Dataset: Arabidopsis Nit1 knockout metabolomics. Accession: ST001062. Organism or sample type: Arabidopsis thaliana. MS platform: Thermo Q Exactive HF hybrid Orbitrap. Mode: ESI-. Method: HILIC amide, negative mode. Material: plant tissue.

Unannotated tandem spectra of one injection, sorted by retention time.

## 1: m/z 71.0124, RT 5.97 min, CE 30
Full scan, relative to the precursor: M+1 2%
mz <- c(56.2484, 71.0126)
intensity <- c(2, 100)

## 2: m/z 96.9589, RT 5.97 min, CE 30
mz <- c(79.9561, 96.9589)
intensity <- c(6, 100)

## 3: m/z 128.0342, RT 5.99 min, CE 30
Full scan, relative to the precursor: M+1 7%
mz <- c(82.0287, 128.0343)
intensity <- c(2, 100)

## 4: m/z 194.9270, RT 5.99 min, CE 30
mz <- c(96.9589)
intensity <- c(100)

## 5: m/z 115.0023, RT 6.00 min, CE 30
mz <- c(71.0126, 115.0028)
intensity <- c(100, 5)

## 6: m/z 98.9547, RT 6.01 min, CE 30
mz <- c(71.0125, 81.9519, 98.9546)
intensity <- c(4, 5, 100)

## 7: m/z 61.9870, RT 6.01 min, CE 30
mz <- c(61.9870)
intensity <- c(100)

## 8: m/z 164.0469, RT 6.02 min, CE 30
mz <- c(121.0284, 149.0234, 164.0470)
intensity <- c(22, 100, 6)

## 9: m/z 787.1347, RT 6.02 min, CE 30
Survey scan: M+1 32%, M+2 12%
mz <- c(74.9897, 79.9561, 95.9511, 96.9589, 447.0543)
intensity <- c(19, 7, 36, 85, 100)

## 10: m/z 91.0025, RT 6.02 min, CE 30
mz <- c(66.3321, 72.9415, 78.7003, 80.4544, 87.7203)
intensity <- c(88, 93, 100, 86, 91)

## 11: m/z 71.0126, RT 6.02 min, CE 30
mz <- c(68.7537, 71.0126)
intensity <- c(3, 100)

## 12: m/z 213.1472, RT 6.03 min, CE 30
mz <- c(63.9608, 64.9689, 137.0460, 147.0994, 149.1158)
intensity <- c(20, 100, 27, 34, 91)

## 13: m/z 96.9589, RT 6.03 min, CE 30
mz <- c(79.9561, 96.9589)
intensity <- c(6, 100)

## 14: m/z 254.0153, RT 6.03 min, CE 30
mz <- c(61.9870)
intensity <- c(100)

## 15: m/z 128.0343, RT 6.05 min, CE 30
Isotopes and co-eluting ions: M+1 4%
mz <- c(57.3460, 82.0285, 103.7554, 119.1572, 128.0343)
intensity <- c(1, 2, 1, 1, 100)

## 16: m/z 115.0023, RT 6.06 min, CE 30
mz <- c(71.0125, 76.3913)
intensity <- c(100, 6)

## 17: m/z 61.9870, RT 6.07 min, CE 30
mz <- c(61.9870)
intensity <- c(100)

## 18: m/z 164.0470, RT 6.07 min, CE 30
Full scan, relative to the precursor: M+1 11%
mz <- c(121.0284, 149.0235, 164.0470)
intensity <- c(23, 100, 6)

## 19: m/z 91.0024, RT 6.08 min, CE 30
mz <- c(54.9996, 64.4064, 65.2190)
intensity <- c(84, 81, 100)

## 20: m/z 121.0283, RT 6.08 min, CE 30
mz <- c(51.9737, 63.0593, 65.0021, 93.0334, 121.0286)
intensity <- c(9, 9, 34, 65, 100)

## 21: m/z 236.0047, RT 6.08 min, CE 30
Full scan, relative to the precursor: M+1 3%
mz <- c(61.9871, 142.9977)
intensity <- c(100, 11)

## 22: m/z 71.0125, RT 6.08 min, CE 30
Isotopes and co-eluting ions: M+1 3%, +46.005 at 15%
mz <- c(53.0021, 61.9650, 71.0126)
intensity <- c(6, 2, 100)

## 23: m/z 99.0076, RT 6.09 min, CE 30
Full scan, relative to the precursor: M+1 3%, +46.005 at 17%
mz <- c(53.0020, 71.0126, 99.0074)
intensity <- c(5, 100, 7)

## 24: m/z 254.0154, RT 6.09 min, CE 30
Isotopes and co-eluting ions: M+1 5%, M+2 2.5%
mz <- c(61.9870)
intensity <- c(100)

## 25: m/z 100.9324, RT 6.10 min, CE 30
mz <- c(59.0125, 73.0281, 100.9324)
intensity <- c(8, 8, 100)

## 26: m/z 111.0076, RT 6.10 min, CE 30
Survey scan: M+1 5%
mz <- c(55.0175, 69.0303, 83.0127, 111.0076)
intensity <- c(23, 8, 100, 11)

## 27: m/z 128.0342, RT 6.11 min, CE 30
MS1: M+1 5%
mz <- c(82.0284, 118.1443, 128.0343)
intensity <- c(4, 1, 100)

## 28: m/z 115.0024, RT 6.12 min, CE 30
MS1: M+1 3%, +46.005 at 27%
mz <- c(52.3052, 71.0126, 77.2769)
intensity <- c(17, 100, 13)

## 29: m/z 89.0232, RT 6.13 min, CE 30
mz <- c(55.6774, 59.0126, 59.0370, 59.6505, 89.0231)
intensity <- c(16, 100, 16, 15, 78)

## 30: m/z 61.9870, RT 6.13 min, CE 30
mz <- c(61.9870)
intensity <- c(100)

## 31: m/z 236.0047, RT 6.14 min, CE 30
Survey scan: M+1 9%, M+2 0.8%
mz <- c(61.9870, 142.9977)
intensity <- c(100, 10)

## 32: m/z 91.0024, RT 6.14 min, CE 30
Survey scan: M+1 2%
mz <- c(54.6842, 57.5161, 61.9860, 63.1301, 71.2857, 81.9026, 83.7173)
intensity <- c(86, 89, 99, 93, 100, 94, 91)

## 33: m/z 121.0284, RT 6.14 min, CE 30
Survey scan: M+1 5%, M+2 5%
mz <- c(54.9733, 67.8237, 121.0285)
intensity <- c(14, 16, 100)

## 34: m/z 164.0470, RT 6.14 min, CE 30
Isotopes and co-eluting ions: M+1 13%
mz <- c(121.0284, 149.0235, 164.0470)
intensity <- c(24, 100, 6)

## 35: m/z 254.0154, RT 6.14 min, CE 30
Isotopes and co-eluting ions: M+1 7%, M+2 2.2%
mz <- c(61.9870)
intensity <- c(100)

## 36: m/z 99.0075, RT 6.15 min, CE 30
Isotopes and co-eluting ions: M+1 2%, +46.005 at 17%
mz <- c(71.0126, 78.9648, 99.0078)
intensity <- c(100, 3, 12)

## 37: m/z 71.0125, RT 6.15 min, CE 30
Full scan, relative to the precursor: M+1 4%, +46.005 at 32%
mz <- c(53.0019, 63.6432, 71.0125)
intensity <- c(9, 2, 100)

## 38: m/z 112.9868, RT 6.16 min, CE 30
mz <- c(57.0332, 68.9944, 85.0284)
intensity <- c(28, 31, 100)

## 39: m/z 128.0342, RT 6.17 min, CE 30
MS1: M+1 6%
mz <- c(82.0286, 93.8714, 128.0343)
intensity <- c(2, 1, 100)

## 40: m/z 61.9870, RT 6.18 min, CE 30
mz <- c(61.9870)
intensity <- c(100)

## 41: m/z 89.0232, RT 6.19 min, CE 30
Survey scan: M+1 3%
mz <- c(59.0124, 71.0125, 81.4360, 89.0232)
intensity <- c(100, 11, 12, 48)

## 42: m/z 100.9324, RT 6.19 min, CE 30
mz <- c(59.0124, 73.0281, 95.0907, 100.9323)
intensity <- c(10, 10, 4, 100)

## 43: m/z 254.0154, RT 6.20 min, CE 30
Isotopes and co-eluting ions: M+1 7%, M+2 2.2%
mz <- c(61.9870)
intensity <- c(100)

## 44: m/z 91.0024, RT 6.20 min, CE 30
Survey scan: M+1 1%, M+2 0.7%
mz <- c(65.9078, 74.1932)
intensity <- c(93, 100)

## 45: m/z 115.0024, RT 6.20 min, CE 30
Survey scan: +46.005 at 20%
mz <- c(50.5248, 58.8542, 71.0126, 73.3522, 77.8661, 78.4011, 78.9471, 110.5412)
intensity <- c(14, 15, 100, 15, 14, 18, 14, 15)

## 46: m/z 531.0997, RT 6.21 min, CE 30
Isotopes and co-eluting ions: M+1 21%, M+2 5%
mz <- c(71.0125, 115.0024, 164.0470, 223.0609)
intensity <- c(11, 5, 13, 100)

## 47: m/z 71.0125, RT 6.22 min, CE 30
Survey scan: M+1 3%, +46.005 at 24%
mz <- c(53.0020, 60.2384, 71.0126)
intensity <- c(5, 2, 100)

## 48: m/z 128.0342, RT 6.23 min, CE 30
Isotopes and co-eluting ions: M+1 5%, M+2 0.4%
mz <- c(82.0287, 84.0444, 99.1370, 128.0342)
intensity <- c(1, 1, 1, 100)

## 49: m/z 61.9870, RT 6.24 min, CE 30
mz <- c(61.9870)
intensity <- c(100)

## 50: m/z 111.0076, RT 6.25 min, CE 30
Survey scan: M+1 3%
mz <- c(55.0177, 55.0344, 83.0126, 91.8650, 111.0077)
intensity <- c(21, 5, 100, 5, 21)

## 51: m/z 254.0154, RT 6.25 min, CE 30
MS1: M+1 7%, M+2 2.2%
mz <- c(61.9870)
intensity <- c(100)

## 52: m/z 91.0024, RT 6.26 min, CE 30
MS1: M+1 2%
mz <- c(54.0609, 63.2898, 66.0211, 78.3034)
intensity <- c(89, 100, 85, 86)

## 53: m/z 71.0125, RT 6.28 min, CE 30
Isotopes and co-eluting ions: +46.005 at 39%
mz <- c(53.0020, 58.1145, 58.1793, 66.8819, 71.0125)
intensity <- c(11, 2, 2, 2, 100)

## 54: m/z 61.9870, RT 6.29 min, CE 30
mz <- c(61.9870)
intensity <- c(100)

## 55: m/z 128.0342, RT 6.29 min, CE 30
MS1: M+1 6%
mz <- c(82.0286, 100.3895, 128.0343)
intensity <- c(2, 1, 100)

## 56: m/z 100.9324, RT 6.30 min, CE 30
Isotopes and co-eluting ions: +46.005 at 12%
mz <- c(59.0127, 71.0125, 73.0285, 100.9324)
intensity <- c(9, 4, 7, 100)

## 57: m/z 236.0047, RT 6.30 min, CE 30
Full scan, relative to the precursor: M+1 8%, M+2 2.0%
mz <- c(61.9870, 142.9976)
intensity <- c(100, 10)

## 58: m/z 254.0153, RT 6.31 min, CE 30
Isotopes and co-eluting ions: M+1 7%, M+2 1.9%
mz <- c(61.9870)
intensity <- c(100)

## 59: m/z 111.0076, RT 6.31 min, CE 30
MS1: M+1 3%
mz <- c(55.0176, 83.0127, 111.0075)
intensity <- c(26, 100, 20)

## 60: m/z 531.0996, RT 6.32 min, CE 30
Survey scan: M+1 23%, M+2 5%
mz <- c(61.9870, 71.0126, 115.0027, 164.0471, 208.0371, 223.0610)
intensity <- c(6, 12, 5, 16, 4, 100)

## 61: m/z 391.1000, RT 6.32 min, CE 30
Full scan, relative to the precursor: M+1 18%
mz <- c(61.9870)
intensity <- c(100)

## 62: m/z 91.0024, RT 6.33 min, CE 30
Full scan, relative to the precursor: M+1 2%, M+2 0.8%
mz <- c(52.0146, 57.9041, 59.9837, 76.0610, 79.8785, 85.0034, 86.9466, 87.9427, 88.0527)
intensity <- c(87, 100, 72, 83, 99, 92, 74, 99, 89)

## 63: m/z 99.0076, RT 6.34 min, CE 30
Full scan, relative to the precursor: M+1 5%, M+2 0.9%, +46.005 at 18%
mz <- c(53.0021, 71.0126, 99.0075)
intensity <- c(4, 100, 13)

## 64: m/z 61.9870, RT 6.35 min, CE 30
mz <- c(61.9870)
intensity <- c(100)

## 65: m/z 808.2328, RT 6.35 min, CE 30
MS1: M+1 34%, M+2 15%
mz <- c(71.0125, 115.0025, 149.0235, 164.0470, 208.0372, 223.0609, 339.0715)
intensity <- c(10, 4, 3, 15, 3, 100, 3)

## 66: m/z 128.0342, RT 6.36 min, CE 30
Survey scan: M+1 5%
mz <- c(82.0285, 84.1129, 128.0343)
intensity <- c(2, 1, 100)

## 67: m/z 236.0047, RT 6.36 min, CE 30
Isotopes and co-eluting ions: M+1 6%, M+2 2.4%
mz <- c(61.9871, 142.9976)
intensity <- c(100, 10)

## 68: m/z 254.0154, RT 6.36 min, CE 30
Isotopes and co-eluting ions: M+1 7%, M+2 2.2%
mz <- c(61.9870)
intensity <- c(100)

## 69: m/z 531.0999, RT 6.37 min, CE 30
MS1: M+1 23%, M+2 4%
mz <- c(61.9870, 71.0125, 115.0026, 149.0236, 164.0472, 179.0702, 208.0378, 223.0610)
intensity <- c(100, 10, 5, 4, 14, 3, 3, 98)

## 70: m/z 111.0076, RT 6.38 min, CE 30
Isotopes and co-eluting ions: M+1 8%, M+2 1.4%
mz <- c(55.0176, 83.0126, 111.0076)
intensity <- c(34, 100, 10)

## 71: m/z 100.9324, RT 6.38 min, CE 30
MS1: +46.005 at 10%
mz <- c(59.0125, 73.0283, 100.9324)
intensity <- c(5, 9, 100)

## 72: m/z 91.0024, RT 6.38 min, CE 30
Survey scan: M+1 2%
mz <- c(56.4392, 59.4131, 64.0615)
intensity <- c(81, 81, 100)

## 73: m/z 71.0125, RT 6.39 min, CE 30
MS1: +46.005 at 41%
mz <- c(53.0021, 68.9968, 71.0126)
intensity <- c(6, 3, 100)

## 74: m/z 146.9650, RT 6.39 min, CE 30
mz <- c(61.9870, 86.9213, 102.9477, 112.8960)
intensity <- c(100, 4, 7, 5)
